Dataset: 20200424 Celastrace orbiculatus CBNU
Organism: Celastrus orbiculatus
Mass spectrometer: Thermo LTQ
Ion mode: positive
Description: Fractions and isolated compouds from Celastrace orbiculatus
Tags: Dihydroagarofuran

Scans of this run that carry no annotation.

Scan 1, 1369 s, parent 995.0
927.7 100 | 909.7 91 | 657.5 91 | 639.6 76 | 713.7 57 | 621.6 46 | 449.3 44 | 429.5 17 |
945.8 14 | 443.4 10 | 603.5 10 | 331.1 8 | 529.8 7 | 595.5 7 | 513.3 6 | 942.0 6 |
321.1 5 | 515.3 5 | 450.5 5 | 531.3 5 | 677.9 4 | 699.1 4 | 389.7 4 | 874.0 4 |
549.7 4 | 601.5 3 | 335.2 3 | 469.5 3 | 393.3 3 | 623.7 3 | 455.5 3 | 341.2 3 |
431.3 3 | 533.4 3 | 629.7 3 | 377.4 3

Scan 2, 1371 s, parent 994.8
927.8 100 | 639.6 96 | 909.7 94 | 449.4 62 | 657.3 58 | 713.6 56 | 621.5 55 | 657.9 51 |
389.3 29 | 595.5 14 | 515.5 12 | 471.2 10 | 653.7 10 | 945.8 10 | 731.8 9 | 443.4 9 |
517.5 9 | 559.5 8 | 485.4 8 | 531.5 8 | 489.6 8 | 429.3 7 | 417.4 6 | 479.5 6 |
640.7 6 | 301.2 6 | 603.8 6 | 533.4 6 | 425.6 5 | 601.7 5 | 497.7 5 | 469.5 4 |
501.6 4 | 513.3 4 | 577.5 4 | 977.1 4

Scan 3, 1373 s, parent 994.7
657.6 100 | 927.9 69 | 909.8 67 | 639.6 66 | 449.3 51 | 621.6 41 | 713.6 34 | 443.2 11 |
431.5 11 | 429.5 10 | 927.3 8 | 945.8 8 | 531.5 7 | 671.6 7 | 595.7 7 | 463.5 7 |
497.2 6 | 731.7 6 | 473.6 6 | 337.0 5 | 425.3 5 | 515.5 5 | 711.7 5 | 689.8 4 |
653.6 4 | 371.5 3 | 479.5 3 | 891.9 3 | 941.9 3 | 305.3 3 | 314.9 3 | 603.7 2 |
413.5 2 | 393.5 2 | 355.7 2 | 307.3 2

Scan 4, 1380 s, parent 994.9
927.7 100 | 657.5 97 | 909.9 81 | 639.6 71 | 713.8 62 | 449.4 51 | 621.6 42 | 945.7 20 |
659.3 12 | 531.7 11 | 613.8 9 | 653.8 9 | 909.2 9 | 661.6 8 | 431.4 8 | 331.2 7 |
731.6 6 | 515.2 6 | 603.8 5 | 479.2 5 | 595.5 5 | 641.5 5 | 299.4 4 | 429.5 4 |
711.6 4 | 357.5 4 | 407.1 4 | 311.2 4 | 303.5 4 | 469.6 4 | 473.8 3 | 447.5 3 |
411.1 3 | 577.5 3 | 529.3 3

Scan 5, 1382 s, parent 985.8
967.9 100 | 968.8 71 | 941.9 12 | 942.9 8 | 953.9 6 | 729.7 5 | 711.8 4 | 936.0 4

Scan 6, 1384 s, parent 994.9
657.5 100 | 639.6 93 | 927.7 92 | 449.4 68 | 713.7 65 | 909.7 55 | 621.6 45 | 453.6 10 |
531.4 9 | 603.9 9 | 945.9 8 | 443.4 8 | 533.2 8 | 467.3 7 | 425.6 7 | 411.4 7 |
567.4 7 | 471.1 7 | 415.4 6 | 689.8 6 | 413.4 6 | 601.5 6 | 497.7 6 | 469.5 6 |
910.4 5 | 321.3 5 | 345.4 5 | 431.5 5 | 495.4 4 | 945.3 4 | 451.6 4 | 517.6 4 |
369.5 4 | 515.5 4 | 891.5 4 | 529.5 4

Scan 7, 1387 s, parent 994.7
639.5 100 | 927.7 90 | 657.6 84 | 909.6 68 | 621.6 46 | 449.4 37 | 713.7 31 | 497.4 22 |
671.4 14 | 945.8 14 | 331.4 12 | 443.6 12 | 429.6 8 | 531.3 7 | 603.6 7 | 595.5 7 |
585.5 6 | 653.8 6 | 479.6 6 | 387.5 5 | 407.5 5 | 731.8 4 | 689.8 4 | 305.1 4 |
873.6 3 | 413.2 3 | 307.3 3 | 549.1 3 | 529.2 3 | 435.5 3 | 951.9 3 | 567.7 3 |
513.7 3 | 353.4 3 | 910.3 3 | 355.6 2

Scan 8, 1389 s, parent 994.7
657.5 100 | 639.6 76 | 927.5 68 | 909.7 57 | 449.4 43 | 713.6 40 | 621.5 33 | 431.3 16 |
595.6 11 | 513.5 10 | 945.6 9 | 531.4 8 | 891.3 8 | 529.4 7 | 443.6 7 | 455.3 7 |
429.3 6 | 597.5 6 | 667.6 5 | 401.3 5 | 653.5 4 | 351.2 4 | 603.7 4 | 451.3 4 |
701.5 4 | 389.4 4 | 533.7 4 | 405.2 3 | 515.3 3 | 928.1 3 | 477.3 3 | 411.5 3 |
305.3 3 | 752.5 3 | 347.3 3 | 731.7 2

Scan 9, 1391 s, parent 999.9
981.9 100 | 982.9 51 | 955.9 11 | 957.0 7 | 950.0 4 | 967.7 3 | 729.8 3

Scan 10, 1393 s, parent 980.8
657.6 100 | 895.8 79 | 913.8 66 | 639.5 63 | 699.5 33 | 449.4 32 | 931.9 19 | 595.8 15 |
621.6 15 | 531.3 12 | 429.2 9 | 405.2 9 | 311.2 9 | 433.5 8 | 317.2 8 | 439.4 7 |
331.2 7 | 347.3 6 | 471.8 6 | 579.6 6 | 532.9 5 | 625.6 5 | 481.6 4 | 907.7 4 |
333.3 4 | 645.3 4

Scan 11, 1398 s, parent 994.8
639.6 100 | 657.6 96 | 927.7 92 | 909.7 59 | 449.5 54 | 621.6 35 | 713.6 34 | 533.4 11 |
603.6 10 | 429.6 9 | 513.4 8 | 515.4 7 | 531.4 7 | 671.7 7 | 517.7 6 | 443.4 6 |
689.7 6 | 313.2 5 | 509.7 5 | 425.5 5 | 497.5 5 | 945.8 5 | 653.9 5 | 389.3 4 |
731.6 4 | 433.3 4 | 891.5 4 | 331.2 4 | 601.5 4 | 435.3 3 | 317.5 3 | 395.5 3 |
547.4 3 | 487.4 3 | 309.3 2 | 585.7 2

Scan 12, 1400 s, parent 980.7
657.7 100 | 449.4 73 | 639.5 71 | 913.6 69 | 699.6 60 | 895.6 60 | 621.6 32 | 531.5 13 |
497.6 13 | 405.2 10 | 587.6 10 | 423.5 9 | 371.2 7 | 603.6 6 | 303.5 6 | 331.5 6 |
327.2 6 | 411.4 6 | 425.6 6 | 443.6 5 | 431.5 5 | 567.7 5 | 928.0 5 | 640.1 4 |
389.5 4 | 658.8 4 | 515.6 4 | 451.6 4 | 487.5 4 | 671.5 4 | 453.5 4 | 937.8 4

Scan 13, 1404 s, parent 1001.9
983.9 100 | 985.0 30 | 957.7 22 | 959.0 18 | 951.8 15 | 970.8 11 | 952.7 9 | 969.6 7 |
731.7 4 | 939.0 4 | 755.9 3 | 669.6 3 | 934.8 2

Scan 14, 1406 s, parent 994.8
657.6 100 | 927.7 91 | 639.5 85 | 909.7 57 | 449.4 51 | 713.7 39 | 621.6 37 | 443.4 14 |
945.9 13 | 497.4 10 | 603.4 9 | 731.5 7 | 429.4 7 | 515.6 7 | 531.1 7 | 331.3 7 |
577.7 6 | 671.6 6 | 559.7 6 | 503.4 6 | 601.8 6 | 481.5 4 | 413.5 4 | 561.6 4 |
555.4 4 | 425.4 4 | 391.4 4 | 463.5 4 | 525.5 4 | 357.8 4 | 694.4 3 | 431.4 3 |
305.4 3 | 533.6 3 | 595.6 3 | 461.7 3

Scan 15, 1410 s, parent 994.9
657.6 100 | 927.8 100 | 639.6 67 | 621.6 52 | 909.8 48 | 449.4 37 | 713.7 33 | 945.6 8 |
431.4 8 | 603.5 8 | 515.4 6 | 413.5 5 | 671.6 5 | 513.4 5 | 613.6 5 | 443.3 4 |
411.3 4 | 595.6 3 | 601.5 3 | 429.5 3 | 491.5 3 | 689.6 3 | 505.4 3 | 711.8 3 |
565.6 3 | 653.6 2 | 659.5 2 | 389.1 2 | 391.7 2 | 583.9 2 | 369.3 2 | 531.5 2 |
333.4 2

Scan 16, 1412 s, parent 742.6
657.6 100 | 675.5 69 | 449.3 29 | 639.5 20 | 461.4 14 | 621.5 9 | 693.7 4 | 531.2 3 |
321.2 2 | 349.2 2 | 443.4 2 | 265.2 2 | 515.4 2 | 497.7 2

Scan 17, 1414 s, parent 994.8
657.6 100 | 927.8 93 | 639.6 83 | 713.7 43 | 449.4 34 | 909.9 30 | 621.6 30 | 945.6 14 |
909.3 13 | 653.5 9 | 713.1 7 | 331.4 7 | 577.6 6 | 732.1 6 | 515.5 6 | 641.6 6 |
481.5 6 | 891.5 5 | 531.3 5 | 463.4 4 | 431.4 4 | 601.7 4 | 455.5 4 | 513.5 4 |
942.0 3 | 469.6 3 | 603.8 3 | 301.4 3 | 595.4 3 | 319.5 3 | 914.0 3 | 600.2 3 |
671.7 3 | 579.3 3 | 321.3 3 | 403.5 2

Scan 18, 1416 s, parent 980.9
657.6 100 | 913.8 86 | 639.6 64 | 449.5 53 | 699.6 36 | 621.6 32 | 895.8 30 | 931.8 15 |
429.5 12 | 443.4 9 | 603.6 8 | 428.9 6 | 331.3 6 | 587.4 6 | 431.6 6 | 513.7 5 |
577.7 5 | 405.3 5 | 389.7 5 | 387.3 4 | 685.7 4 | 515.4 4 | 444.0 4 | 321.5 3 |
329.3 3 | 319.3 3 | 595.8 3 | 932.4 3 | 671.4 2 | 413.6 2 | 397.5 2 | 545.3 2 |
549.6 2 | 725.7 2 | 585.7 2

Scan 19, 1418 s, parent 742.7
657.5 100 | 675.5 61 | 449.4 30 | 639.5 28 | 461.4 18 | 621.7 6 | 658.5 5 | 447.3 3 |
349.3 3 | 443.4 3 | 431.5 2 | 531.3 2 | 429.3 2

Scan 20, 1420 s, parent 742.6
657.5 100 | 675.5 64 | 449.3 24 | 639.6 15 | 461.5 14 | 621.5 6 | 531.3 3 | 407.4 3 |
689.5 3 | 389.4 3 | 349.3 2 | 693.4 2

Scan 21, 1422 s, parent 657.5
639.6 100 | 621.6 41 | 595.7 19 | 497.5 17 | 613.7 15 | 405.2 10 | 449.5 9 | 487.4 8 |
265.3 8 | 389.2 7 | 603.6 7 | 425.5 7 | 479.4 6 | 329.2 6 | 429.4 5 | 431.3 4 |
515.6 4 | 281.6 4 | 469.3 4 | 451.5 3 | 271.4 3 | 205.0 3 | 531.6 3 | 577.8 3 |
263.3 3 | 301.5 3 | 375.2 3 | 551.3 3 | 239.2 3 | 517.5 2 | 325.3 2 | 277.3 2 |
411.6 2 | 223.2 2 | 249.3 2 | 455.3 2

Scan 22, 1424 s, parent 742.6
657.5 100 | 675.6 64 | 449.4 26 | 639.7 19 | 461.4 14 | 621.5 6 | 675.0 4 | 693.6 3 |
443.4 3 | 447.4 3 | 349.3 3 | 429.4 3 | 531.2 3 | 407.4 2

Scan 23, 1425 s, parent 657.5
639.7 100 | 621.5 51 | 497.4 19 | 595.6 15 | 429.5 12 | 425.5 11 | 449.3 11 | 603.6 9 |
433.5 9 | 469.4 8 | 345.3 8 | 577.7 7 | 451.3 6 | 443.5 6 | 613.3 6 | 387.3 6 |
293.4 6 | 453.5 6 | 265.1 5 | 479.7 5 | 327.2 5 | 487.6 5 | 331.4 5 | 371.1 5 |
485.6 4 | 411.5 4 | 417.4 4 | 333.2 4 | 397.4 4 | 585.6 3 | 515.5 3 | 455.3 3 |
217.4 3 | 513.4 3 | 289.5 3 | 263.3 3

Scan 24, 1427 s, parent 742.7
657.6 100 | 675.5 75 | 449.3 25 | 639.5 17 | 461.4 16 | 658.6 6 | 621.6 5 | 531.3 3 |
443.5 3 | 407.4 3 | 349.2 2 | 693.6 2 | 595.6 2 | 447.4 2 | 676.5 2

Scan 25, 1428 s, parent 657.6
639.6 100 | 621.6 58 | 595.7 16 | 429.6 14 | 479.5 13 | 443.4 12 | 451.4 12 | 449.4 11 |
497.4 11 | 515.5 10 | 577.8 9 | 331.2 9 | 265.3 9 | 487.3 8 | 603.6 8 | 387.2 7 |
613.6 7 | 425.4 6 | 469.5 6 | 431.3 6 | 463.4 6 | 389.4 5 | 559.7 5 | 513.4 4 |
397.4 4 | 411.2 4 | 369.4 4 | 401.5 3 | 221.2 3 | 471.5 3 | 311.4 3 | 313.3 3 |
461.3 3 | 233.1 3 | 247.3 3 | 321.2 3

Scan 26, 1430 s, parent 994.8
657.5 100 | 927.8 87 | 639.5 84 | 909.8 61 | 713.6 52 | 449.4 46 | 621.6 41 | 515.5 9 |
945.7 7 | 531.5 6 | 429.4 6 | 431.4 5 | 603.6 5 | 443.4 5 | 513.6 5 | 497.4 5 |
601.5 5 | 595.5 4 | 577.6 4 | 495.4 3 | 405.5 3 | 909.2 3 | 731.8 3 | 389.3 3 |
891.7 3 | 671.6 3 | 653.6 3 | 387.5 3 | 331.2 3 | 451.4 3 | 413.5 3 | 469.5 3 |
689.7 3 | 613.5 2 | 479.6 2 | 425.6 2

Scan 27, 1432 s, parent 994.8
657.5 100 | 927.7 82 | 639.5 78 | 909.8 56 | 713.7 46 | 449.3 43 | 621.5 39 | 945.8 12 |
603.5 7 | 429.5 5 | 497.6 5 | 443.4 5 | 531.5 4 | 513.5 4 | 671.5 4 | 891.5 4 |
481.4 3 | 431.4 3 | 601.5 3 | 595.6 3 | 413.3 3 | 515.4 3 | 533.4 3 | 653.7 3 |
319.3 3 | 411.4 3 | 331.2 3 | 389.3 3 | 479.2 3 | 469.4 3 | 425.6 2 | 559.7 2 |
451.3 2

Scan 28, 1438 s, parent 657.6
639.6 100 | 443.4 15 | 621.7 15 | 613.6 14 | 595.6 11 | 425.4 9 | 469.3 6 | 487.8 6 |
449.2 5 | 513.7 5 | 391.8 4 | 269.2 4 | 275.4 4 | 437.2 4 | 585.6 4 | 199.0 4 |
379.6 4 | 477.4 4 | 445.5 3 | 317.0 3 | 194.8 3 | 307.5 3 | 429.2 3 | 451.6 3 |
285.3 3 | 367.3 3 | 235.2 3 | 215.3 2 | 393.6 2 | 531.2 2 | 567.7 2 | 517.6 2

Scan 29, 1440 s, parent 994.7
657.5 100 | 927.7 92 | 639.5 84 | 909.7 71 | 449.4 50 | 713.6 49 | 621.6 39 | 945.7 9 |
443.3 9 | 515.4 8 | 431.4 7 | 927.1 6 | 595.7 6 | 429.4 5 | 331.3 5 | 425.4 5 |
603.5 5 | 405.4 4 | 891.8 4 | 531.3 4 | 577.5 4 | 671.6 4 | 601.3 3 | 469.5 3 |
513.5 3 | 689.7 3 | 451.5 3 | 387.4 3 | 497.4 2 | 533.3 2 | 389.4 2 | 529.3 2 |
395.3 2 | 653.6 2 | 371.2 2 | 641.5 2

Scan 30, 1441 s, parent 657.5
639.5 100 | 429.4 12 | 621.6 12 | 513.5 8 | 577.5 7 | 613.6 7 | 515.3 6 | 603.6 5 |
595.5 5 | 227.2 5 | 531.7 5 | 425.6 5 | 389.5 5 | 533.5 4 | 331.3 4 | 443.4 4 |
297.5 3 | 435.6 3 | 447.5 3 | 399.4 3 | 260.9 3 | 269.1 2 | 437.4 2 | 640.7 2 |
407.5 2 | 405.3 2

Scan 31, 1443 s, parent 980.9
657.6 100 | 913.6 94 | 639.5 74 | 895.7 54 | 449.3 54 | 699.6 41 | 621.6 39 | 429.4 8 |
931.8 7 | 515.4 7 | 531.4 6 | 431.4 5 | 603.7 5 | 513.4 5 | 331.3 5 | 587.4 4 |
877.6 4 | 577.6 4 | 443.4 4 | 389.4 4 | 497.5 3 | 595.5 3 | 405.4 3 | 425.3 3 |
717.7 3 | 533.4 2 | 369.3 2 | 503.4 2 | 962.8 2

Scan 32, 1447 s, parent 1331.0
1330.9 100 | 1245.9 86 | 1312.9 17 | 1245.2 13 | 1227.9 9 | 975.7 9 | 1263.8 8 | 957.7 6 |
1312.3 5 | 639.5 4 | 989.8 4 | 993.7 3 | 713.7 3 | 621.6 3 | 939.7 2

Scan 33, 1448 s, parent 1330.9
1330.9 100 | 1245.9 48 | 1312.9 10 | 975.8 5 | 1227.8 4 | 971.9 3 | 639.6 3 | 713.7 2 |
957.6 2 | 1263.6 2 | 621.6 1 | 993.5 1 | 895.7 1 | 939.8 1 | 713.0 1
